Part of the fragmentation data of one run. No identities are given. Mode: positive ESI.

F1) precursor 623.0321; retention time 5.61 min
540.008 / 100
623.030 / 80
477.989 / 30
558.015 / 27
393.973 / 20
455.987 / 19
475.992 / 16
415.971 / 14
413.981 / 14
541.013 / 11
289.944 / 9
331.956 / 9
351.957 / 8
444.357 / 6
287.946 / 6
559.011 / 6
411.977 / 5
478.985 / 5
457.980 / 5
494.002 / 4
373.965 / 4
217.038 / 4
620.387 / 4
443.342 / 4
416.969 / 4
395.976 / 4
353.965 / 4
274.933 / 4
309.955 / 4
416.948 / 4
290.922 / 3
333.956 / 3
310.996 / 3
602.022 / 3

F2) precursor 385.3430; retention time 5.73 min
367.298 / 100
213.165 / 80
145.105 / 67
239.181 / 57
159.121 / 57
185.135 / 55
255.211 / 47
187.151 / 45
201.166 / 44
295.240 / 43
147.120 / 42
349.289 / 40
199.151 / 39
227.183 / 35
173.136 / 35
241.199 / 34
254.204 / 33
183.121 / 31
171.118 / 31
161.135 / 31
215.181 / 27
253.195 / 26
119.091 / 25
133.106 / 24
157.106 / 24
135.120 / 23
109.107 / 21
368.304 / 20
251.180 / 19
113.100 / 19
175.150 / 19
189.168 / 18
107.090 / 17
105.076 / 17
197.136 / 17
203.180 / 16

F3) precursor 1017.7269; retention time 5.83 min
385.345 / 100
561.377 / 41
386.348 / 31
543.366 / 27
367.299 / 12
562.382 / 11
367.332 / 9
544.371 / 9
403.353 / 6
387.346 / 5
368.299 / 4

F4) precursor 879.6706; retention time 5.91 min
443.311 / 100
444.316 / 29
459.338 / 23
445.300 / 6
461.324 / 6
460.344 / 5
457.330 / 5
477.352 / 4

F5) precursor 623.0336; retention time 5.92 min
540.006 / 100
623.032 / 77
477.989 / 39
558.014 / 39
393.969 / 28
475.992 / 25
455.982 / 19
413.977 / 18
331.955 / 18
415.974 / 14
541.006 / 12
444.351 / 10
287.948 / 9
351.955 / 9
443.345 / 8
457.979 / 8
289.944 / 7
395.964 / 7
269.938 / 6
620.389 / 6
353.954 / 6
478.975 / 5
290.924 / 5
329.952 / 5
291.941 / 5
391.972 / 5
333.947 / 4
602.007 / 4
245.939 / 4
477.901 / 4
199.023 / 4
292.928 / 4
494.008 / 4
373.965 / 3
352.943 / 3
456.998 / 3

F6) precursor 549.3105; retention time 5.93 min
415.321 / 100
397.303 / 48
184.075 / 47
416.326 / 42
253.195 / 25
201.167 / 22
416.288 / 20
433.322 / 17
213.166 / 17
281.227 / 15
255.215 / 15
379.298 / 14
141.095 / 14
145.105 / 13
381.304 / 12
398.309 / 12
399.321 / 12
215.179 / 12
417.326 / 11
199.146 / 10
159.107 / 9
546.368 / 9
323.270 / 9
161.120 / 9
151.115 / 8
254.199 / 8
147.120 / 8
241.194 / 8
434.342 / 8
415.242 / 7
211.158 / 7
400.346 / 7
249.185 / 6
398.280 / 6
162.133 / 6
109.109 / 6

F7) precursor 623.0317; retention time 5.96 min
623.030 / 100
540.004 / 93
477.987 / 40
558.013 / 35
393.974 / 32
475.987 / 24
455.988 / 19
331.951 / 14
415.969 / 13
413.971 / 13
541.006 / 12
351.956 / 10
289.943 / 7
327.079 / 7
353.956 / 7
329.956 / 6
457.982 / 6
416.962 / 6
349.964 / 5
478.985 / 5
444.349 / 5
269.929 / 5
311.949 / 5
620.390 / 5
287.954 / 5
443.344 / 4
333.950 / 4
373.974 / 4
411.983 / 4
559.011 / 4

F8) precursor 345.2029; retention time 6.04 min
327.077 / 100
345.203 / 37
328.083 / 17
233.038 / 17
153.075 / 15
251.051 / 15
229.099 / 10
152.070 / 4
171.086 / 4
329.053 / 4
195.065 / 4
228.086 / 4
232.996 / 4
154.076 / 3

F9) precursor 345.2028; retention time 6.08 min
345.201 / 100
327.077 / 32
264.268 / 29
195.066 / 14
153.074 / 12
233.040 / 11
252.270 / 6
264.220 / 5
328.079 / 5
152.066 / 4
95.093 / 4
265.282 / 4
228.094 / 4
251.049 / 4
248.133 / 4
119.091 / 3
302.233 / 3
131.087 / 3
253.274 / 3
233.199 / 3
265.224 / 3
215.027 / 3
309.058 / 3
97.111 / 3
145.079 / 2
189.129 / 2
154.062 / 2
190.994 / 2
136.113 / 2
173.144 / 2
242.110 / 2
190.968 / 2
274.191 / 2
315.208 / 2
117.079 / 2
239.107 / 2

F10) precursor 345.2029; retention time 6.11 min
264.269 / 100
265.272 / 21
345.204 / 20
252.268 / 15
327.084 / 8
251.048 / 5
233.034 / 5
282.281 / 4
265.212 / 4
253.278 / 4

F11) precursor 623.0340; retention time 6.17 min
540.007 / 100
623.032 / 89
477.990 / 38
558.017 / 31
475.991 / 22
393.973 / 22
455.988 / 20
415.978 / 15
351.961 / 13
541.008 / 13
331.954 / 9
413.978 / 9
289.948 / 8
291.937 / 8
457.986 / 7
352.944 / 7
478.990 / 6
321.206 / 6
353.956 / 5
349.962 / 5
395.963 / 5
269.946 / 5
333.945 / 5
287.945 / 4
559.012 / 4
248.975 / 4
477.898 / 4
204.970 / 4
354.946 / 3
415.917 / 3
456.991 / 3
414.966 / 3
494.001 / 3
290.009 / 3

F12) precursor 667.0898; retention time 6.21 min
622.029 / 100
623.035 / 18
621.933 / 11
210.045 / 10
540.011 / 8
365.148 / 8
283.022 / 7
387.270 / 6
664.372 / 6
333.168 / 5
385.319 / 5
388.280 / 5
165.084 / 5
199.022 / 5
251.008 / 5
505.218 / 4
337.182 / 4
477.995 / 4
506.278 / 4
135.084 / 4
205.070 / 4
553.246 / 4
200.030 / 4
243.181 / 4
327.172 / 4
375.239 / 4
475.286 / 4
553.301 / 4
227.003 / 4
608.264 / 4
415.252 / 4
622.983 / 4
326.241 / 4
479.009 / 4

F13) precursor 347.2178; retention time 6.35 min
347.218 / 100
195.066 / 11
231.138 / 4
133.108 / 4
195.040 / 4
270.080 / 3
119.089 / 3
145.110 / 2
268.206 / 2
328.066 / 2
96.075 / 2
135.122 / 2
210.146 / 2
136.121 / 2
224.141 / 2
121.103 / 2
137.048 / 2
231.985 / 2
165.140 / 2
168.083 / 2
345.322 / 2
165.018 / 2
95.095 / 2

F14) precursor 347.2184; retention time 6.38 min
347.221 / 100
195.026 / 8
107.092 / 8
98.987 / 6
345.326 / 6
95.049 / 6
142.035 / 6
205.196 / 6
295.306 / 6
111.093 / 6
109.103 / 5
330.265 / 5
202.177 / 5
177.099 / 5
208.971 / 5
330.215 / 5
128.040 / 5

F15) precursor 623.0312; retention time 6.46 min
540.006 / 100
623.033 / 92
558.016 / 38
477.986 / 36
393.970 / 26
455.988 / 25
165.095 / 20
475.992 / 19
413.974 / 17
415.968 / 14
331.955 / 13
541.013 / 13
289.935 / 9
353.953 / 8
457.984 / 8
373.963 / 7
445.363 / 7
351.963 / 6
269.937 / 6
290.925 / 5
333.943 / 5
395.957 / 5
141.019 / 5
559.026 / 5
291.941 / 5
416.938 / 4
245.940 / 4
329.950 / 4
371.964 / 4
292.925 / 4
478.984 / 4
332.942 / 4
248.984 / 4
287.943 / 4
414.980 / 4
311.946 / 4

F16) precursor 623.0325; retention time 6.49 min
540.006 / 100
623.028 / 96
477.990 / 43
558.015 / 32
475.993 / 27
165.095 / 23
323.219 / 22
393.969 / 19
455.992 / 19
413.974 / 17
541.013 / 15
331.957 / 14
415.963 / 12
351.960 / 9
353.950 / 8
205.120 / 8
478.989 / 7
289.946 / 7
457.984 / 7
290.932 / 6
445.366 / 6
559.019 / 6
287.946 / 6
329.963 / 6
311.951 / 6
329.942 / 5
395.974 / 5
391.980 / 5
291.942 / 5
323.174 / 5
411.985 / 5
542.012 / 5
371.966 / 5
248.972 / 4
373.958 / 4
267.941 / 4

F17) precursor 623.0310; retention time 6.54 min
540.001 / 100
623.032 / 83
477.991 / 41
558.019 / 36
475.988 / 29
393.971 / 27
455.986 / 22
413.973 / 17
415.975 / 14
331.954 / 13
541.009 / 11
457.984 / 10
351.957 / 9
289.943 / 9
269.940 / 7
395.968 / 7
239.010 / 7
353.954 / 6
329.960 / 5
478.973 / 5
411.980 / 5
416.967 / 5
391.984 / 5
333.947 / 5
559.023 / 5
373.966 / 5
291.948 / 4
204.978 / 4
245.933 / 4
292.928 / 4
311.951 / 4
413.918 / 4
287.942 / 4
125.995 / 3
602.031 / 3
309.948 / 3

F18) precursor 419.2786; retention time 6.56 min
419.276 / 100
215.177 / 12
399.326 / 10
133.104 / 10
121.110 / 9
161.141 / 9
135.121 / 9
159.115 / 9
107.088 / 8
145.107 / 8
377.228 / 8
288.237 / 7
162.124 / 7
171.066 / 6
249.178 / 6
149.134 / 6
277.212 / 6
263.182 / 6
146.982 / 6
175.158 / 6
179.141 / 5
340.320 / 5
289.217 / 5
176.118 / 5
293.141 / 5
184.070 / 5
383.189 / 5
137.136 / 5
127.013 / 5
150.086 / 5
333.160 / 5
97.108 / 5
135.095 / 5

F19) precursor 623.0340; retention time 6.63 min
540.005 / 100
623.036 / 92
477.988 / 40
558.017 / 33
475.998 / 22
393.967 / 20
415.973 / 18
413.980 / 17
455.988 / 17
331.954 / 15
541.013 / 8
351.955 / 8
457.983 / 7
478.991 / 7
391.973 / 7
204.972 / 6
333.949 / 6
353.957 / 6
289.946 / 6
329.956 / 5
125.996 / 4
354.941 / 4
559.014 / 4
395.965 / 4
310.992 / 4
239.013 / 4
285.948 / 4
291.939 / 4
416.954 / 3
292.924 / 3
274.936 / 3
414.970 / 3
287.952 / 3
373.967 / 3

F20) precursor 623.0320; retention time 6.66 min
623.033 / 100
540.006 / 99
477.987 / 40
558.022 / 33
475.994 / 25
393.971 / 23
455.986 / 23
331.954 / 17
413.977 / 16
415.975 / 14
541.004 / 13
125.995 / 9
289.946 / 8
351.967 / 7
478.994 / 6
457.984 / 6
395.969 / 6
269.939 / 6
287.947 / 5
476.996 / 5
353.945 / 4
329.963 / 4
373.956 / 4
291.932 / 4
336.947 / 4
351.937 / 4
311.960 / 4
411.985 / 4
267.948 / 4
245.936 / 4
349.970 / 4
309.953 / 3
391.981 / 3
352.946 / 3
290.940 / 3
433.980 / 3

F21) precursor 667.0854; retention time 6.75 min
622.024 / 100
623.028 / 19
621.944 / 18
184.070 / 8
540.005 / 7
622.958 / 6
189.127 / 6
324.239 / 6
630.277 / 5
120.098 / 5
479.227 / 5
520.231 / 5
622.112 / 5
438.268 / 5
362.223 / 5
155.016 / 5
377.100 / 5

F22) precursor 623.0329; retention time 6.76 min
623.032 / 100
540.004 / 92
477.988 / 42
558.018 / 37
393.969 / 25
475.991 / 23
455.991 / 22
415.975 / 20
413.977 / 16
331.948 / 14
457.979 / 13
289.946 / 12
541.002 / 11
351.960 / 9
125.995 / 7
309.955 / 6
373.967 / 6
416.960 / 6
204.979 / 5
329.961 / 5
478.989 / 5
395.967 / 5
290.932 / 5
269.930 / 5
333.954 / 5
353.948 / 5
291.941 / 5
559.028 / 5
414.967 / 4
292.922 / 4
558.994 / 4
332.939 / 4
311.936 / 4
496.000 / 4
247.927 / 4
291.924 / 4

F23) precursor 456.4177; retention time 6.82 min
456.419 / 100
454.289 / 6
153.133 / 5
140.077 / 5
195.042 / 4
147.988 / 4
264.161 / 4
252.099 / 4
281.168 / 4
157.100 / 4
439.402 / 4
454.405 / 4
108.043 / 4
184.124 / 4
409.287 / 4
438.328 / 4

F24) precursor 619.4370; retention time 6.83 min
540.005 / 100
619.442 / 89
558.014 / 45
477.991 / 36
393.975 / 24
475.995 / 23
455.988 / 21
415.968 / 19
331.952 / 13
413.960 / 10
351.950 / 9
541.014 / 8
247.933 / 7
395.965 / 7
291.937 / 6
289.948 / 6
457.980 / 6
353.956 / 6
443.358 / 5
391.975 / 5
269.938 / 5
478.965 / 5
475.937 / 5
199.024 / 5
287.944 / 4
329.962 / 4
352.937 / 4
443.324 / 4
371.958 / 4
373.960 / 4
414.976 / 4
245.944 / 4
539.872 / 4
415.921 / 4
349.961 / 4
165.100 / 4

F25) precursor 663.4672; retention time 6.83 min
663.466 / 100
622.033 / 66
621.919 / 10
661.400 / 9
593.276 / 9
594.277 / 8
161.138 / 7
324.295 / 7
485.331 / 7
540.013 / 7
168.148 / 6
178.112 / 6
633.322 / 6
97.018 / 6
158.961 / 6
505.234 / 6
185.089 / 6
320.886 / 6

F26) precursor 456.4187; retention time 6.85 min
456.418 / 100
113.105 / 5
189.116 / 5
227.185 / 5
135.000 / 4
159.132 / 4
454.398 / 4
239.029 / 4
308.185 / 4
166.076 / 4

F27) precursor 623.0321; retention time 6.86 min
540.006 / 100
623.032 / 97
477.988 / 48
558.017 / 30
475.996 / 26
393.973 / 24
455.989 / 21
413.976 / 19
415.972 / 14
289.943 / 11
541.006 / 10
351.965 / 10
331.953 / 9
557.966 / 8
620.444 / 7
457.983 / 7
539.912 / 7
619.434 / 6
475.935 / 6
291.936 / 6
333.958 / 5
353.965 / 5
311.945 / 4
373.958 / 4
391.961 / 4
125.995 / 4
269.934 / 4
245.938 / 4
349.961 / 4
329.958 / 4
559.005 / 4
290.925 / 4
353.939 / 3
371.975 / 3
414.962 / 3
354.916 / 3

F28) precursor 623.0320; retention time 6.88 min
540.003 / 100
623.034 / 90
477.990 / 37
558.017 / 33
393.967 / 32
475.985 / 18
455.984 / 17
415.971 / 13
413.968 / 11
331.955 / 11
541.005 / 11
351.953 / 7
478.991 / 7
165.095 / 6
457.986 / 6
269.938 / 6
289.944 / 5
292.919 / 5
290.003 / 5
333.948 / 5
309.951 / 5
247.935 / 4
329.953 / 4
373.963 / 4
354.928 / 4
353.946 / 4
391.973 / 4
620.431 / 4
311.952 / 4
411.986 / 4
395.971 / 4
621.323 / 4
371.971 / 4
416.963 / 4
475.934 / 4
285.949 / 3

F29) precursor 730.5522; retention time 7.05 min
184.075 / 100
294.287 / 45
276.269 / 38
264.269 / 15
295.277 / 13
536.510 / 12
369.304 / 10
277.273 / 10
135.006 / 10
500.469 / 9
185.079 / 8
262.256 / 7
537.505 / 7
147.097 / 7
594.228 / 7
312.289 / 7
377.254 / 6
277.249 / 6
397.295 / 6
283.215 / 5
240.832 / 5
392.304 / 5
374.299 / 5
301.133 / 5
378.907 / 5
519.500 / 5
276.226 / 5
403.239 / 5

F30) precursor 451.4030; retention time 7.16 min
451.401 / 100
353.270 / 3
111.043 / 2
173.116 / 2
121.083 / 2
109.108 / 2
392.219 / 2
173.002 / 2
122.108 / 2
334.040 / 2

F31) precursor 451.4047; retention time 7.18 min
451.403 / 100
177.103 / 3
135.000 / 2
163.152 / 2
287.092 / 2
131.062 / 2
121.098 / 2
331.228 / 2
149.061 / 2

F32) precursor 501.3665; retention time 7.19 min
501.367 / 100
114.061 / 22
175.162 / 7
178.169 / 7
155.115 / 6
184.074 / 6
191.183 / 6
263.058 / 6
364.683 / 6
316.171 / 6

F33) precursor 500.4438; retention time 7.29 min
165.095 / 100
166.094 / 6
497.381 / 6
140.079 / 5
205.129 / 5
375.217 / 4
161.018 / 4
148.998 / 4
388.394 / 4
163.073 / 4
246.109 / 4
158.977 / 3
173.102 / 3
272.221 / 3
329.176 / 3
175.123 / 3

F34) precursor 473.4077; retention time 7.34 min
207.116 / 100
473.403 / 77
195.112 / 67
164.110 / 50
190.088 / 45
149.100 / 43
135.006 / 22
208.112 / 18
189.133 / 17
165.113 / 11
178.087 / 11
165.096 / 9
430.420 / 9
107.091 / 9
147.086 / 9
232.140 / 9
430.362 / 8
139.123 / 8
191.104 / 8
286.194 / 8
109.108 / 7
276.162 / 7
197.130 / 7
175.077 / 7
178.173 / 6
192.112 / 6
141.071 / 6
140.048 / 6

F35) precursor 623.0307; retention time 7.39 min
540.006 / 100
623.033 / 73
558.020 / 34
477.986 / 31
475.991 / 21
393.971 / 21
415.976 / 18
455.984 / 16
413.979 / 16
331.953 / 12
541.006 / 11
351.961 / 8
557.962 / 7
309.952 / 6
457.981 / 6
395.974 / 6
291.931 / 6
329.963 / 6
269.939 / 5
289.949 / 5
287.950 / 5
476.994 / 5
245.936 / 4
391.972 / 4
248.976 / 4
353.941 / 3
274.928 / 3
290.918 / 3
371.966 / 3
373.968 / 3
559.006 / 3
416.959 / 3
557.906 / 3
354.938 / 3
168.007 / 3
478.975 / 3

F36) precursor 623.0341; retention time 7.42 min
540.009 / 100
623.033 / 95
477.988 / 40
558.020 / 36
393.970 / 30
455.990 / 27
475.988 / 21
331.956 / 17
415.972 / 15
413.977 / 14
541.003 / 14
457.974 / 10
353.954 / 9
351.960 / 8
289.942 / 7
287.948 / 7
126.000 / 7
269.942 / 7
204.973 / 7
395.971 / 7
354.940 / 6
290.931 / 6
559.021 / 5
292.938 / 5
413.906 / 5
371.963 / 5
329.951 / 5
311.945 / 5
411.982 / 5
478.990 / 4
333.964 / 4
352.938 / 4
291.934 / 4
391.979 / 4
248.973 / 4
270.001 / 4

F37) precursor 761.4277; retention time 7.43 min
184.076 / 100
204.088 / 22
506.491 / 15
264.272 / 13
186.075 / 8
507.499 / 8
366.143 / 7
506.451 / 6
168.061 / 6
506.413 / 5
138.051 / 4
490.492 / 4
265.278 / 4
196.075 / 4
216.929 / 3
185.085 / 3

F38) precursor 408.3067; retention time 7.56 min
184.075 / 100
264.267 / 30
264.220 / 15
250.183 / 14
184.033 / 7
135.005 / 7
265.271 / 7
167.064 / 6
178.123 / 6
107.092 / 6
178.105 / 6
321.259 / 6
136.075 / 6
266.277 / 5
314.211 / 5
210.134 / 5
95.097 / 5
206.095 / 5
140.041 / 5

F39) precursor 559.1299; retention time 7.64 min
559.129 / 100
301.061 / 5
225.048 / 5
357.067 / 5
223.067 / 4
227.039 / 4
299.062 / 4
226.048 / 3
287.006 / 3
286.011 / 2
358.070 / 2
302.061 / 2
300.063 / 2
355.067 / 2
285.013 / 2
224.068 / 2
356.070 / 1
361.022 / 1
303.020 / 1
228.040 / 1
288.010 / 1
167.060 / 1
229.018 / 1
373.084 / 1
305.019 / 1
283.056 / 1
304.006 / 1
359.076 / 1
373.108 / 1
165.097 / 1

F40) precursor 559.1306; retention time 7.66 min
559.130 / 100
225.050 / 9
357.065 / 9
301.060 / 9
223.065 / 7
227.043 / 6
300.062 / 6
226.048 / 6
287.007 / 6
299.060 / 5
358.070 / 4
224.066 / 4
285.008 / 3
356.072 / 3
286.008 / 3
355.067 / 3
302.059 / 2
288.005 / 2
305.011 / 2
303.011 / 2
228.030 / 1
167.057 / 1
169.052 / 1
359.035 / 1
362.026 / 1
359.071 / 1
303.058 / 1
375.083 / 1
297.083 / 1
304.020 / 1
373.103 / 1
269.000 / 1
270.978 / 1
374.091 / 1
299.013 / 1
268.001 / 1

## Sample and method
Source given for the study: animalia
Instrument: maXis
Preparation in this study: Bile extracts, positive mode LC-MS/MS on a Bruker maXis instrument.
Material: bile
Method: positive mode LC-MS/MS, maXis
Data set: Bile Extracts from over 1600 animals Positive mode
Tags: Bile Acids, Animals, Bile Salts
Accession: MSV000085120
